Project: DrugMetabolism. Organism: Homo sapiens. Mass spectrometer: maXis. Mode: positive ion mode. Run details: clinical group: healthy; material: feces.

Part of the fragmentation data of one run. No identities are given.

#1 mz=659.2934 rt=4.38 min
(151.107, 38), (275.172, 32), (337.104, 174), (343.234, 35), (345.179, 1000), (346.182, 156), (346.230, 56), (350.730, 35), (432.294, 53), (456.254, 35), (472.392, 35), (570.753, 35), (643.853, 45), (657.265, 41).

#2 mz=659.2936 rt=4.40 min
(89.054, 69), (283.171, 60), (289.117, 185), (297.184, 60), (326.658, 77), (337.104, 200), (345.181, 1000), (346.180, 156), (486.247, 71), (525.715, 65), (559.606, 88), (601.340, 79), (648.696, 96), (656.456, 106).

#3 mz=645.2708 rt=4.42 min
(113.133, 94), (121.062, 91), (121.097, 84), (144.071, 89), (258.156, 86), (284.166, 82), (331.152, 1000), (332.151, 319), (333.195, 96), (337.105, 808), (338.097, 204), (338.132, 96), (488.358, 103), (643.405, 82).

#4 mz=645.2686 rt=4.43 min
(89.058, 76), (133.092, 67), (219.104, 62), (331.153, 1000), (332.154, 184), (333.214, 60), (337.061, 98), (337.104, 951), (338.110, 100), (355.084, 62), (361.144, 71), (430.148, 73), (444.337, 89), (625.249, 62).

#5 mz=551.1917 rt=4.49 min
(146.088, 55), (149.058, 1000), (150.063, 132), (163.076, 60), (165.090, 60), (193.084, 718), (194.085, 74), (341.108, 159), (355.263, 71), (398.746, 45), (521.508, 51), (548.344, 61), (549.342, 85), (549.376, 71).

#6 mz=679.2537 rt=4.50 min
(133.085, 49), (166.087, 38), (188.101, 47), (199.126, 38), (243.152, 34), (292.237, 34), (337.104, 1000), (338.108, 296), (339.110, 42), (353.205, 33), (365.135, 774), (366.139, 157), (676.393, 73), (676.908, 75).

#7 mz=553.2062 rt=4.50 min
(133.083, 31), (149.058, 130), (177.111, 32), (193.083, 26), (333.096, 64), (529.970, 26), (549.822, 32), (550.323, 37), (550.646, 38), (551.173, 22), (551.320, 166), (551.571, 60), (551.661, 44), (553.205, 1000).

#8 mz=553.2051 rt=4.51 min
(133.082, 19), (149.057, 65), (177.109, 22), (265.151, 15), (333.093, 44), (493.247, 16), (544.549, 17), (549.811, 27), (550.072, 28), (550.320, 21), (551.318, 214), (551.572, 96), (551.654, 77), (553.204, 1000).

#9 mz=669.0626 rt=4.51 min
(85.097, 52), (127.146, 51), (133.082, 149), (144.076, 47), (146.089, 52), (165.090, 33), (177.111, 55), (276.165, 34), (451.232, 38), (666.424, 40), (666.720, 90), (667.072, 161), (667.400, 187), (669.059, 1000).

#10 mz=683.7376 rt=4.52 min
(133.081, 65), (177.110, 61), (188.100, 57), (247.203, 55), (337.106, 96), (338.106, 100), (365.136, 176), (366.138, 173), (407.202, 37), (676.411, 46), (680.470, 57), (681.740, 190), (682.075, 105), (683.735, 1000).

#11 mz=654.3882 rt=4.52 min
(89.056, 52), (133.083, 92), (146.089, 60), (166.088, 58), (188.103, 89), (221.139, 48), (337.105, 131), (338.110, 50), (353.174, 59), (651.320, 48), (652.043, 122), (652.391, 121), (652.724, 86), (654.384, 1000).

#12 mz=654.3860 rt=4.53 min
(89.055, 43), (133.082, 84), (166.087, 33), (177.110, 41), (188.103, 33), (210.118, 40), (311.196, 34), (333.221, 30), (353.172, 36), (407.206, 32), (652.047, 53), (652.396, 134), (652.725, 86), (654.384, 1000).

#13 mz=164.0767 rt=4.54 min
(91.048, 12), (105.029, 1000), (106.032, 128), (164.077, 325).

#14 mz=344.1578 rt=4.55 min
(105.029, 116), (163.073, 1000), (164.077, 106).

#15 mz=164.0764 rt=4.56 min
(95.044, 11), (105.029, 1000), (106.032, 119), (164.077, 421).

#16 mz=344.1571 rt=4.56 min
(105.030, 123), (163.073, 1000), (164.076, 110).

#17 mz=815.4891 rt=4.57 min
(87.038, 12), (89.055, 21), (127.144, 13), (133.082, 56), (177.110, 32), (210.116, 16), (221.138, 19), (265.163, 15), (291.232, 24), (782.977, 11), (812.476, 59), (813.000, 96), (813.503, 95), (815.486, 1000).

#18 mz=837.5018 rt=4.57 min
(89.056, 18), (133.083, 39), (177.109, 27), (221.139, 12), (247.207, 19), (291.227, 17), (292.236, 13), (804.493, 24), (804.999, 13), (805.490, 16), (834.494, 52), (835.012, 86), (835.519, 79), (837.500, 1000).

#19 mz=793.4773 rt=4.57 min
(89.055, 40), (133.082, 67), (144.074, 11), (177.110, 33), (199.124, 14), (221.137, 29), (243.152, 17), (247.202, 14), (291.232, 26), (455.223, 28), (790.461, 47), (790.991, 104), (791.494, 80), (793.473, 1000).

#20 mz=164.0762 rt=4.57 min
(105.029, 1000), (106.033, 108), (164.076, 340).

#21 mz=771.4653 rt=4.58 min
(89.055, 23), (133.083, 43), (177.110, 47), (199.124, 18), (221.139, 39), (265.165, 22), (291.231, 24), (427.109, 17), (738.457, 16), (738.953, 18), (768.453, 69), (768.979, 128), (769.485, 105), (771.461, 1000).

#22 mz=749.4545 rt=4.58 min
(89.054, 40), (133.082, 68), (155.096, 26), (177.111, 56), (199.123, 18), (221.139, 27), (243.151, 17), (247.205, 19), (265.166, 21), (291.231, 32), (746.441, 47), (746.964, 96), (747.467, 70), (749.447, 1000).

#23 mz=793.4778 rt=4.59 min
(89.054, 21), (133.083, 49), (144.075, 15), (177.111, 44), (188.101, 15), (221.137, 21), (243.151, 19), (247.205, 15), (455.226, 19), (760.972, 16), (790.464, 37), (790.990, 112), (791.496, 89), (793.473, 1000).

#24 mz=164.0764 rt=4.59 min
(105.029, 1000), (106.033, 109), (164.077, 424).

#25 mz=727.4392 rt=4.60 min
(89.056, 28), (133.083, 60), (155.097, 14), (177.110, 47), (199.124, 18), (221.137, 38), (243.151, 22), (247.203, 15), (265.165, 25), (291.231, 26), (724.425, 34), (724.953, 139), (725.456, 82), (727.434, 1000).

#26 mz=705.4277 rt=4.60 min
(89.055, 11), (133.083, 20), (177.110, 23), (221.137, 13), (291.230, 11), (365.136, 1000), (366.139, 207), (367.142, 16), (702.409, 13), (702.941, 29), (703.443, 23), (705.421, 402).

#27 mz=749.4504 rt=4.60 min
(89.055, 20), (133.082, 48), (144.075, 13), (177.110, 42), (188.100, 13), (199.124, 12), (221.138, 23), (232.129, 13), (247.202, 14), (291.232, 28), (746.439, 25), (746.964, 100), (747.471, 63), (749.447, 1000).

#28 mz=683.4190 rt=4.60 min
(89.055, 358), (133.082, 761), (177.110, 726), (199.122, 266), (221.137, 447), (243.151, 294), (247.203, 284), (265.163, 303), (291.231, 430), (365.135, 292), (680.399, 499), (680.928, 1000), (681.429, 793), (681.918, 256).

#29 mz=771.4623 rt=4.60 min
(89.055, 27), (133.084, 49), (144.075, 19), (166.088, 17), (177.111, 36), (221.135, 18), (247.203, 22), (265.165, 18), (291.233, 27), (738.958, 23), (768.452, 27), (768.978, 116), (769.479, 110), (771.459, 1000).

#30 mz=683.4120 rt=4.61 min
(89.055, 24), (133.083, 39), (177.110, 40), (199.125, 19), (221.137, 35), (243.152, 18), (265.163, 20), (291.231, 25), (366.139, 14), (672.923, 13), (680.399, 23), (680.928, 112), (681.430, 70), (683.409, 1000).

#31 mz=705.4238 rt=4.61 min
(89.055, 27), (133.083, 44), (166.088, 13), (177.109, 32), (221.136, 14), (243.150, 20), (247.205, 15), (291.230, 20), (365.136, 376), (366.140, 69), (702.413, 19), (702.941, 82), (703.443, 77), (705.422, 1000).

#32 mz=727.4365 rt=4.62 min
(89.054, 25), (133.082, 42), (166.088, 18), (177.108, 32), (188.099, 12), (210.117, 13), (247.206, 20), (291.234, 22), (694.423, 16), (694.934, 14), (724.424, 16), (724.955, 80), (725.455, 64), (727.434, 1000).

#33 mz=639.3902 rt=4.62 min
(89.055, 24), (133.083, 51), (155.098, 15), (177.110, 43), (199.124, 17), (221.137, 25), (243.150, 16), (247.204, 17), (265.165, 19), (291.231, 24), (636.374, 24), (636.901, 48), (637.402, 42), (639.382, 1000).

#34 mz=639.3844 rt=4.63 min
(89.055, 26), (133.082, 41), (177.110, 40), (199.123, 18), (221.137, 27), (243.151, 15), (247.204, 11), (265.164, 12), (291.232, 19), (628.391, 15), (636.371, 26), (636.902, 77), (637.404, 52), (639.382, 1000).

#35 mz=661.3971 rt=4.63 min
(89.055, 27), (133.083, 45), (155.096, 10), (177.111, 15), (210.118, 10), (221.137, 13), (247.203, 14), (291.231, 24), (650.404, 17), (650.906, 11), (658.386, 22), (658.913, 67), (659.420, 50), (661.395, 1000).

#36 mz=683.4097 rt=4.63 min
(89.054, 23), (133.084, 31), (166.089, 14), (177.109, 30), (221.136, 14), (243.149, 16), (291.232, 25), (365.136, 14), (366.139, 18), (650.911, 15), (680.399, 18), (680.928, 65), (681.431, 52), (683.408, 1000).

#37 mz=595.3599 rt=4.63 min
(89.056, 26), (121.060, 16), (133.082, 53), (155.097, 16), (177.110, 30), (199.124, 15), (221.138, 19), (243.151, 13), (291.231, 16), (584.366, 15), (592.348, 33), (592.869, 27), (593.378, 31), (595.357, 1000).

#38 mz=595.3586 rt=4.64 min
(89.055, 20), (121.062, 13), (133.083, 47), (155.098, 16), (177.110, 31), (199.124, 16), (221.136, 13), (243.151, 17), (247.206, 15), (291.231, 14), (592.348, 26), (592.872, 31), (593.374, 27), (595.356, 1000).

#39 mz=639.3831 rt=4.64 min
(85.095, 12), (89.055, 29), (133.082, 38), (177.111, 22), (221.138, 13), (243.148, 10), (247.204, 13), (265.159, 13), (291.231, 19), (628.391, 10), (636.374, 29), (636.900, 55), (637.400, 40), (639.383, 1000).

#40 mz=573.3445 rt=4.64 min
(89.055, 19), (133.083, 48), (155.096, 21), (177.111, 38), (199.123, 21), (221.137, 25), (247.207, 18), (291.232, 21), (562.856, 16), (570.335, 32), (570.669, 19), (570.871, 34), (571.356, 31), (573.344, 1000).

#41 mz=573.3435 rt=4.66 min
(89.055, 21), (133.082, 32), (146.091, 13), (155.098, 13), (165.092, 14), (177.110, 40), (221.135, 16), (359.295, 15), (570.337, 18), (570.674, 24), (570.855, 29), (571.003, 20), (571.349, 31), (573.344, 1000).

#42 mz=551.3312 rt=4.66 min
(89.056, 15), (121.062, 10), (133.083, 38), (155.096, 16), (166.088, 17), (177.110, 34), (221.138, 28), (243.146, 13), (291.231, 14), (477.270, 12), (548.318, 29), (548.857, 27), (549.353, 31), (551.330, 1000).

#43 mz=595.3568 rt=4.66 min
(85.096, 12), (89.054, 24), (133.082, 42), (177.110, 31), (188.102, 17), (243.152, 12), (247.203, 17), (291.234, 18), (584.357, 11), (584.870, 17), (592.346, 28), (592.876, 41), (593.378, 45), (595.356, 1000).

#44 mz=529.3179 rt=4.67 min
(124.079, 12), (133.083, 49), (144.074, 20), (177.108, 28), (199.124, 17), (221.139, 17), (247.205, 16), (526.305, 38), (526.643, 38), (526.808, 30), (526.981, 26), (527.313, 39), (527.652, 12), (529.317, 1000).

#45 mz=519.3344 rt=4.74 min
(89.056, 15), (133.083, 31), (166.087, 12), (177.110, 13), (221.138, 10), (516.323, 13), (516.828, 15), (517.372, 1000), (519.333, 652).

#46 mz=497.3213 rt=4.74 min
(85.094, 17), (89.056, 45), (113.128, 18), (124.074, 28), (133.083, 71), (177.109, 51), (199.125, 20), (455.314, 10), (486.831, 10), (494.309, 28), (494.834, 16), (495.310, 39), (495.385, 28), (497.320, 1000).

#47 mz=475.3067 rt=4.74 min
(85.096, 13), (89.055, 23), (133.081, 15), (155.097, 21), (165.090, 36), (166.090, 17), (472.301, 18), (472.807, 16), (473.346, 1000), (475.307, 612).

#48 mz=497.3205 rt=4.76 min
(85.096, 18), (89.055, 43), (124.077, 11), (133.082, 51), (155.097, 14), (177.110, 42), (188.102, 23), (221.139, 16), (455.304, 15), (494.304, 20), (494.815, 15), (495.310, 17), (495.390, 12), (497.320, 1000).

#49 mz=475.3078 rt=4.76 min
(85.098, 14), (89.055, 35), (113.129, 10), (133.083, 45), (155.100, 11), (177.111, 17), (221.136, 12), (373.212, 17), (472.300, 27), (472.800, 23), (473.345, 984), (475.306, 1000).

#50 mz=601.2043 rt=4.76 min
(89.056, 22), (133.084, 10), (177.112, 9), (233.079, 33), (234.083, 11), (283.267, 20), (381.094, 52), (415.255, 11), (479.167, 36), (480.169, 16), (598.384, 12), (599.328, 10), (599.391, 11), (601.205, 1000).

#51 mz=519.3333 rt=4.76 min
(89.056, 26), (99.112, 11), (133.081, 30), (177.108, 40), (210.114, 11), (298.166, 11), (395.734, 11), (508.343, 16), (516.327, 21), (516.379, 18), (516.833, 20), (517.373, 992), (517.822, 14), (519.333, 1000).

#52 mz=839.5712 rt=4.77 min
(835.592, 8), (836.625, 12), (837.551, 6), (839.570, 1000).

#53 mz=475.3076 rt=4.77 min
(85.097, 15), (89.056, 32), (133.083, 33), (155.099, 11), (166.090, 18), (177.109, 17), (210.123, 9), (373.214, 11), (464.318, 20), (472.292, 25), (472.790, 9), (472.818, 10), (473.346, 623), (475.307, 1000).

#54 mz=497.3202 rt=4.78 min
(89.055, 47), (133.082, 50), (144.070, 12), (166.087, 18), (177.108, 17), (199.124, 12), (210.114, 21), (221.135, 13), (494.319, 32), (494.815, 24), (495.310, 16), (495.340, 18), (495.387, 18), (497.320, 1000).

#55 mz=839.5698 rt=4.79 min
(835.617, 19), (836.616, 14), (839.570, 1000).

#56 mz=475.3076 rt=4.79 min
(80.050, 6), (85.095, 11), (89.055, 13), (133.083, 50), (144.074, 9), (155.097, 11), (177.110, 19), (221.137, 12), (373.217, 8), (464.318, 7), (472.298, 26), (472.798, 15), (473.346, 220), (475.307, 1000).

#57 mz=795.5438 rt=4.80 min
(791.597, 6), (795.544, 1000).

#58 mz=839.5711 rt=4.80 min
(835.616, 16), (836.625, 10), (837.548, 7), (839.570, 1000).

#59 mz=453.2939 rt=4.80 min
(89.055, 35), (133.082, 37), (155.097, 9), (166.090, 14), (177.109, 24), (221.137, 15), (351.196, 9), (419.316, 8), (442.298, 13), (450.282, 10), (450.782, 29), (451.297, 14), (451.359, 10), (453.293, 1000).

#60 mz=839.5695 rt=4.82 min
(835.615, 16), (836.510, 5), (836.606, 8), (837.544, 8), (839.569, 1000).

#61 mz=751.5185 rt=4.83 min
(751.518, 1000).

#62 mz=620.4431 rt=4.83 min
(477.990, 15), (540.006, 32), (620.443, 1000).

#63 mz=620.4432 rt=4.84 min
(540.006, 36), (620.443, 1000).

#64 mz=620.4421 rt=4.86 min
(321.240, 113), (322.244, 30), (540.005, 20), (620.443, 1000).

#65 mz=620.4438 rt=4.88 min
(321.240, 101), (322.247, 22), (540.005, 41), (620.442, 1000).

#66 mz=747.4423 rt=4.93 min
(195.135, 11), (357.280, 119), (358.285, 22), (371.162, 10), (389.165, 20), (445.233, 1000), (446.236, 268), (447.238, 50).

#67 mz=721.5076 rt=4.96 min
(147.100, 9), (199.117, 10), (321.244, 9), (355.210, 17), (355.292, 11), (365.138, 20), (385.190, 26), (423.263, 10), (445.229, 11), (580.281, 10), (717.553, 13), (719.476, 13), (719.562, 11), (721.508, 1000).

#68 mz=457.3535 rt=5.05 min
(109.097, 13), (163.148, 18), (189.162, 15), (191.177, 101), (203.178, 23), (204.181, 19), (205.193, 8), (207.176, 10), (249.187, 41), (250.189, 9), (439.358, 60), (455.297, 7), (455.351, 20), (457.350, 1000).

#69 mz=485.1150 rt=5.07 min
(209.089, 97), (237.115, 108), (285.181, 91), (381.309, 125), (423.331, 119), (439.320, 190), (441.324, 188), (469.334, 682), (470.336, 114), (482.328, 119), (482.371, 276), (483.340, 403), (483.384, 99), (485.116, 1000).

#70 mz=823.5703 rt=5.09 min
(299.268, 54), (351.218, 50), (365.149, 90), (373.234, 47), (485.361, 59), (509.288, 49), (624.815, 54), (663.286, 47), (744.777, 52), (819.577, 174), (820.497, 72), (820.548, 95), (821.520, 74), (823.573, 1000).

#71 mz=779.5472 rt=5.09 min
(89.053, 45), (127.146, 57), (191.079, 50), (223.125, 47), (356.276, 47), (367.182, 52), (443.249, 50), (604.404, 89), (683.941, 56), (763.768, 59), (775.517, 75), (777.479, 94), (777.547, 61), (779.550, 1000).

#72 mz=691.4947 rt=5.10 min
(213.110, 36), (217.156, 38), (365.141, 32), (451.270, 52), (632.424, 43), (634.423, 42), (636.375, 37), (652.444, 33), (657.377, 37), (688.412, 41), (688.498, 78), (689.439, 91), (689.505, 110), (691.499, 1000).

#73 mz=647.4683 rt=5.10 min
(164.094, 49), (187.025, 50), (237.100, 56), (337.105, 258), (338.106, 72), (496.984, 52), (581.338, 50), (607.033, 56), (644.409, 93), (644.444, 159), (644.509, 64), (645.333, 103), (645.443, 250), (647.469, 1000).

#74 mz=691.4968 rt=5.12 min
(149.055, 40), (149.131, 52), (291.195, 39), (327.962, 35), (404.366, 43), (415.713, 36), (450.285, 37), (451.260, 56), (635.516, 39), (688.469, 91), (689.291, 37), (689.415, 37), (689.481, 36), (691.499, 1000).

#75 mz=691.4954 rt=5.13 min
(193.104, 26), (206.134, 32), (217.090, 43), (313.239, 27), (483.291, 33), (492.309, 27), (510.410, 37), (660.284, 26), (688.473, 27), (689.370, 53), (689.476, 30), (689.509, 36), (689.937, 62), (691.495, 1000).

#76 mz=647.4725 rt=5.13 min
(127.148, 27), (231.213, 21), (239.187, 23), (269.066, 24), (275.202, 30), (323.704, 28), (337.061, 22), (337.106, 119), (533.357, 21), (631.390, 30), (644.451, 43), (645.380, 36), (645.688, 26), (647.470, 1000).

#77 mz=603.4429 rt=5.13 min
(95.076, 37), (157.101, 39), (221.155, 45), (222.134, 32), (365.255, 29), (409.348, 32), (488.241, 30), (522.804, 29), (559.087, 42), (570.393, 35), (584.276, 31), (600.412, 37), (601.426, 64), (603.442, 1000).

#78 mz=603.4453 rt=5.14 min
(167.082, 25), (181.121, 26), (183.141, 25), (193.152, 24), (221.152, 33), (520.350, 25), (521.420, 28), (543.316, 26), (565.399, 28), (584.430, 25), (600.413, 46), (601.358, 29), (601.420, 80), (603.443, 1000).

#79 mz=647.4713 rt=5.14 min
(144.081, 23), (211.098, 24), (311.033, 36), (337.107, 178), (391.186, 28), (453.254, 25), (573.344, 28), (644.424, 38), (644.471, 27), (645.380, 53), (645.424, 28), (645.455, 33), (645.667, 30), (647.471, 1000).

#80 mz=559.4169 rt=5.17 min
(77.054, 22), (303.030, 26), (319.318, 21), (431.172, 19), (521.439, 18), (523.371, 21), (526.859, 16), (556.393, 22), (556.808, 16), (556.849, 16), (556.907, 18), (557.349, 63), (557.394, 52), (559.417, 1000).

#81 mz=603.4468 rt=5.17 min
(161.031, 25), (161.094, 28), (212.153, 31), (215.169, 35), (221.154, 52), (248.922, 28), (306.211, 33), (311.254, 28), (315.212, 26), (566.381, 30), (577.898, 27), (601.399, 59), (601.499, 28), (603.448, 1000).

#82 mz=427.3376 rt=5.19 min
(123.111, 31), (133.960, 27), (149.095, 102), (189.130, 50), (202.147, 27), (207.177, 27), (225.159, 34), (287.199, 38), (322.263, 31), (332.256, 31), (424.360, 33), (424.476, 33), (425.381, 78), (427.341, 1000).

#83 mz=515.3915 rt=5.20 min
(159.028, 27), (187.025, 43), (285.117, 27), (294.137, 24), (314.120, 26), (392.303, 21), (397.287, 21), (400.187, 24), (477.389, 21), (498.323, 29), (498.395, 23), (512.392, 31), (513.357, 87), (515.392, 1000).

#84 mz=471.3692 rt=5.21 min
(113.020, 27), (133.098, 27), (141.958, 27), (183.098, 30), (329.173, 25), (367.191, 26), (384.350, 29), (437.355, 48), (453.360, 28), (455.355, 144), (469.278, 34), (469.326, 53), (469.368, 90), (471.368, 1000).

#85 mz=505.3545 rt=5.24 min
(117.088, 35), (209.115, 33), (219.135, 47), (237.156, 30), (264.095, 38), (415.193, 32), (446.273, 32), (465.314, 33), (502.345, 38), (502.398, 56), (502.796, 42), (503.328, 59), (503.372, 35), (505.348, 1000).

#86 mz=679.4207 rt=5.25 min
(258.171, 52), (337.105, 245), (338.108, 84), (365.137, 251), (365.193, 52), (366.131, 74), (420.349, 64), (502.423, 56), (578.636, 58), (619.396, 74), (665.015, 92), (675.963, 66), (677.478, 631), (679.412, 1000).

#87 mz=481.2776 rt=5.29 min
(179.102, 30), (197.210, 37), (207.041, 32), (271.165, 42), (296.976, 30), (308.237, 30), (425.339, 41), (425.385, 39), (427.229, 30), (443.350, 100), (447.336, 45), (462.191, 32), (479.348, 274), (481.279, 1000).

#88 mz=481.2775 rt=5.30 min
(137.043, 57), (174.135, 65), (201.162, 55), (267.210, 53), (275.242, 61), (307.836, 65), (399.992, 81), (415.344, 69), (425.208, 63), (453.358, 79), (478.338, 71), (479.276, 73), (479.340, 96), (481.280, 1000).

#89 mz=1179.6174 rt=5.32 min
(305.167, 60), (515.127, 55), (533.294, 101), (601.312, 1000), (602.327, 259), (603.314, 111), (655.313, 49), (896.730, 60), (916.904, 63), (992.837, 46), (1027.579, 67), (1116.594, 60), (1134.207, 61), (1166.937, 48).

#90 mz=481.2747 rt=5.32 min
(121.037, 150), (123.072, 180), (127.103, 139), (183.103, 139), (217.086, 124), (385.157, 129), (394.835, 124), (423.203, 278), (443.312, 139), (443.345, 258), (465.305, 196), (479.265, 820), (479.341, 201), (481.276, 1000).

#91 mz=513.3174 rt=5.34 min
(142.021, 98), (161.118, 45), (187.028, 36), (197.235, 53), (221.114, 39), (243.178, 36), (262.149, 28), (284.143, 37), (291.233, 40), (337.100, 41), (473.259, 41), (497.329, 40), (511.333, 161), (513.318, 1000).
